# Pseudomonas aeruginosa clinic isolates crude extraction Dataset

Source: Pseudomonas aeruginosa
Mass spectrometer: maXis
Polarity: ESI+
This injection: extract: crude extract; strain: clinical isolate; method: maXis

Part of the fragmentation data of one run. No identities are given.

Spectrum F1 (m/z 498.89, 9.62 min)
Peak m/z	int
46.44	0.10
55.16	0.10
82.52	0.07
83.67	0.09
86.05	0.09
95.44	0.09
101.01	0.09
106.06	0.07
118.66	0.09
129.98	0.10
135.56	0.11
158.96	1.00
173.08	0.09
218.93	0.08
226.88	0.09
226.94	0.46
227.95	0.08
244.88	0.08
274.12	0.09
286.17	0.09
288.43	0.11
293.20	0.07
300.87	0.10
301.13	0.07
320.85	0.08
322.86	0.16
323.86	0.07
340.87	0.08
368.88	0.08
452.81	0.07
455.38	0.07
458.30	0.08
496.31	0.07
496.80	0.07
497.31	0.07
497.34	0.11

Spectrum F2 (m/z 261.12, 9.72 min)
Peak m/z	int
58.50	0.14
66.13	0.13
75.24	0.15
123.09	0.14
130.21	0.08
136.53	0.16
143.61	0.19
144.07	0.14
147.06	0.15
150.92	0.15
158.06	0.14
159.27	0.18
162.06	0.11
175.06	1.00
175.15	0.05
176.06	0.15
176.16	0.08
188.06	0.27
188.84	0.13
189.07	0.13
190.09	0.18
201.10	0.11
221.75	0.13
231.09	0.16
232.10	0.11
233.12	0.14
233.28	0.15
234.11	0.10
245.09	0.16
246.10	0.14
247.12	0.12
248.13	0.13
259.12	0.13
260.90	0.10
261.13	0.44
261.16	0.14

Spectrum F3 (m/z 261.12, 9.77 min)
Peak m/z	int
49.52	0.07
63.14	0.11
63.56	0.09
77.70	0.12
93.14	0.15
99.01	0.05
109.97	0.10
115.56	0.12
123.93	0.08
136.38	0.06
139.80	0.11
146.01	0.08
147.06	0.12
147.12	0.05
148.07	0.10
149.11	0.12
160.02	0.05
175.06	1.00
175.17	0.05
176.07	0.18
177.06	0.09
188.07	0.19
188.14	0.14
189.12	0.10
190.08	0.13
216.17	0.08
218.99	0.07
229.13	0.08
240.15	0.10
245.09	0.06
245.11	0.14
247.13	0.08
248.13	0.10
255.76	0.10
261.13	0.58
261.16	0.29

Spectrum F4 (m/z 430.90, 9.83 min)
Peak m/z	int
50.74	0.12
61.43	0.13
72.98	0.13
77.93	0.14
81.93	0.08
90.97	0.17
114.20	0.06
121.74	0.13
122.93	0.13
141.07	0.08
146.69	0.13
149.02	0.12
158.96	1.00
175.08	0.08
184.88	0.12
199.93	0.17
222.47	0.12
226.95	0.34
228.96	0.10
240.93	0.11
271.14	0.09
275.42	0.14
282.87	0.09
299.44	0.11
300.87	0.08
301.87	0.07
311.28	0.11
322.87	0.18
343.21	0.15
347.31	0.07
353.31	0.11
376.20	0.11
428.28	0.12
429.30	0.18
431.22	0.08
431.27	0.09

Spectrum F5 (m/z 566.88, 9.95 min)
Peak m/z	int
77.12	0.04
106.51	0.04
121.63	0.04
156.93	0.04
158.96	0.29
179.16	0.04
185.65	0.04
209.45	0.05
226.71	0.06
226.94	1.00
227.95	0.11
270.54	0.04
294.93	0.06
302.88	0.04
324.84	0.05
362.91	0.04
390.85	0.10
394.82	0.05
398.79	0.04
487.31	0.05
499.15	0.04
532.32	0.04
546.79	0.05
564.61	0.05
565.35	0.05
567.27	0.04

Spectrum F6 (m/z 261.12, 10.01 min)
Peak m/z	int
88.57	0.23
105.74	0.19
123.36	0.26
126.19	0.27
130.06	0.15
132.11	0.14
132.58	0.15
139.15	0.18
147.07	0.41
154.06	0.18
159.06	0.21
159.08	0.15
160.10	0.23
161.08	0.25
174.05	0.26
175.06	0.43
176.06	0.40
178.32	0.23
182.90	0.19
187.65	0.22
188.07	0.46
189.06	0.22
212.07	0.17
220.63	0.22
221.11	0.22
222.12	0.14
234.11	0.23
245.11	0.16
246.10	0.21
246.62	0.22
247.13	0.18
248.12	0.16
248.48	0.19
259.13	0.20
261.12	1.00
261.16	0.24

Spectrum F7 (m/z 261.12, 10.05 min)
Peak m/z	int
46.43	0.20
57.03	0.26
86.84	0.18
96.00	0.20
110.45	0.24
119.07	0.22
146.06	0.34
147.06	0.24
154.12	0.23
164.19	0.19
171.21	0.24
175.06	1.00
176.07	0.28
179.16	0.25
185.25	0.17
188.07	0.32
189.25	0.22
200.50	0.26
202.07	0.19
220.09	0.23
221.06	0.22
222.11	0.25
226.85	0.30
229.07	0.18
231.09	0.20
233.11	0.29
233.19	0.26
242.14	0.19
245.11	0.27
247.12	0.26
248.09	0.29
248.12	0.23
249.14	0.22
251.01	0.19
261.12	0.83
261.16	0.17

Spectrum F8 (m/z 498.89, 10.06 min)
Peak m/z	int
48.78	0.07
50.58	0.07
92.12	0.10
99.74	0.11
111.78	0.09
117.40	0.07
135.76	0.10
141.66	0.10
147.69	0.07
158.10	0.09
158.93	0.07
158.96	1.00
163.10	0.07
164.11	0.08
204.87	0.07
226.94	0.72
252.86	0.07
298.91	0.08
300.88	0.16
304.24	0.07
322.85	0.15
329.18	0.08
330.17	0.11
330.23	0.07
344.11	0.08
345.21	0.07
366.88	0.08
371.15	0.07
390.85	0.07
430.83	0.07
433.21	0.07
433.37	0.09
441.25	0.08
496.32	0.07
496.81	0.17
497.32	0.12

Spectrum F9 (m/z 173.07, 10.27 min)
Peak m/z	int
45.46	0.12
51.37	0.12
63.50	0.14
66.10	0.17
82.74	0.15
85.54	0.15
94.14	0.13
103.05	0.12
109.92	0.12
111.02	0.14
116.47	0.14
118.06	0.11
122.61	0.15
129.06	0.12
130.06	0.13
130.08	0.13
131.06	0.13
132.07	0.13
134.10	0.14
142.83	0.15
143.06	0.13
144.08	0.14
145.08	0.32
146.08	0.12
146.10	0.12
147.08	0.16
148.97	0.13
149.98	0.12
155.06	0.14
156.07	0.19
157.08	0.21
158.09	0.12
159.09	0.72
160.09	1.00
161.10	0.12
173.10	0.21

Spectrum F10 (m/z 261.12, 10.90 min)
Peak m/z	int
67.04	0.14
90.33	0.22
91.22	0.18
110.65	0.17
113.43	0.19
130.94	0.07
142.29	0.10
142.71	0.08
144.08	0.14
146.69	0.12
147.07	0.17
157.39	0.16
158.05	0.08
172.11	0.11
175.06	1.00
176.07	0.11
186.09	0.15
188.06	0.15
189.07	0.13
200.26	0.06
224.56	0.09
232.10	0.15
233.09	0.17
234.10	0.14
245.11	0.18
246.09	0.10
246.71	0.06
248.12	0.39
249.07	0.15
249.11	0.12
259.12	0.11
260.99	0.13
261.12	0.64

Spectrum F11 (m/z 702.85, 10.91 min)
Peak m/z	int
158.96	0.09
226.94	1.00
294.93	0.18
362.92	0.25
430.90	0.18

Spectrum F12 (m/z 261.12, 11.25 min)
Peak m/z	int
45.68	0.17
59.45	0.12
78.30	0.17
78.40	0.14
85.48	0.18
91.05	0.15
94.33	0.21
116.04	0.11
117.70	0.06
122.62	0.20
123.94	0.13
129.28	0.13
142.29	0.18
147.06	0.16
161.04	0.15
162.06	0.14
163.56	0.13
175.06	1.00
175.81	0.06
176.06	0.14
181.11	0.17
188.07	0.13
188.41	0.12
189.07	0.16
208.09	0.12
219.13	0.12
234.11	0.12
235.01	0.15
235.12	0.18
245.12	0.19
247.11	0.11
248.12	0.11
249.12	0.13
260.78	0.06
261.12	0.29
261.17	0.14

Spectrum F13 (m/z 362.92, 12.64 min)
Peak m/z	int
48.85	0.16
56.90	0.14
68.86	0.17
69.47	0.11
81.33	0.12
90.97	0.38
100.77	0.18
130.15	0.18
150.27	0.14
156.98	0.14
158.96	1.00
159.60	0.06
159.96	0.14
160.97	0.13
168.11	0.07
173.52	0.10
226.95	0.48
231.50	0.06
240.00	0.15
294.17	0.15
300.88	0.13
303.27	0.11
314.14	0.11
350.17	0.11
355.36	0.17
361.23	0.10
363.24	0.13

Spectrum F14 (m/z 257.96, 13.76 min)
Peak m/z	int
54.92	0.19
56.04	0.17
57.53	0.17
105.43	0.19
112.93	0.16
123.08	0.17
130.93	0.20
135.74	0.16
139.71	0.22
157.95	0.17
173.90	0.24
174.55	0.20
177.81	0.17
179.91	0.25
183.02	0.20
185.92	0.18
186.41	0.16
189.99	0.17
194.88	0.20
194.90	0.23
195.90	0.17
198.91	0.52
199.92	0.29
200.92	0.64
200.95	0.21
201.93	0.18
208.92	0.26
215.41	0.24
216.93	0.55
217.91	0.17
217.93	0.17
218.93	0.26
234.94	1.00
235.94	0.18
236.94	0.85
252.95	0.35
